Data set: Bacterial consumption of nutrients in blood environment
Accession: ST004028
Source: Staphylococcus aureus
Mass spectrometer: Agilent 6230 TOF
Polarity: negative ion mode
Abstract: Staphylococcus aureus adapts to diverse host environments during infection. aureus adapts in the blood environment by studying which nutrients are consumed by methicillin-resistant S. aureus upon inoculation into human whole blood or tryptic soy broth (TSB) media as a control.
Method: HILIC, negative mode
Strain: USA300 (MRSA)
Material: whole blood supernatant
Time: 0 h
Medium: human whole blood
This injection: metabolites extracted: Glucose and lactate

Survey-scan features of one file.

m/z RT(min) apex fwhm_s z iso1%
225.047 2.88 1.2e4 4 - -
444.169 2.88 7.0e3 16 - -
617.191 2.88 7.0e3 8 - -
292.922 2.90 1.6e4 24 - -
482.163 2.90 8.6e3 8 - -
751.364 2.90 8.4e3 13 - -
515.156 2.90 6.8e3 15 - -
421.179 2.90 6.2e3 6 - -
499.176 2.91 2.8e4 15 1 27
621.229 2.91 2.8e4 13 - -
176.941 2.91 1.5e4 18 - -
173.986 2.91 1.4e4 30 - -
622.245 2.91 1.3e4 12 - -
264.072 2.91 1.1e4 8 - -
314.904 2.91 9.0e3 34 - -
587.241 2.91 8.4e3 14 - -
521.183 2.91 7.1e3 7 - -
178.841 2.93 1.7e4 108 - -
501.150 2.93 1.2e4 28 - -
597.164 2.93 1.2e4 15 - -
1037.994 2.93 8.8e3 11 - -
204.977 2.93 8.5e3 11 - -
341.096 2.93 8.5e3 18 - -
849.439 2.93 7.9e3 10 - -
161.002 2.93 6.9e3 53 - -
174.037 2.93 6.7e3 54 - -
236.092 2.93 6.3e3 7 - -
381.103 2.95 1.6e4 25 - -
252.059 2.95 1.3e4 18 - -
643.219 2.95 9.8e3 13 - -
308.096 2.95 9.2e3 33 - -
835.428 2.95 9.1e3 11 1 65
412.881 2.95 8.8e3 22 - -
373.069 2.95 7.9e3 15 - -
500.276 2.96 3.3e4 10 1 30
480.307 2.96 3.2e4 10 1 28
133.940 2.96 2.3e4 24 - -
179.054 2.96 2.0e4 41 - -
157.862 2.96 2.0e4 72 - -
245.043 2.96 1.6e4 18 - -
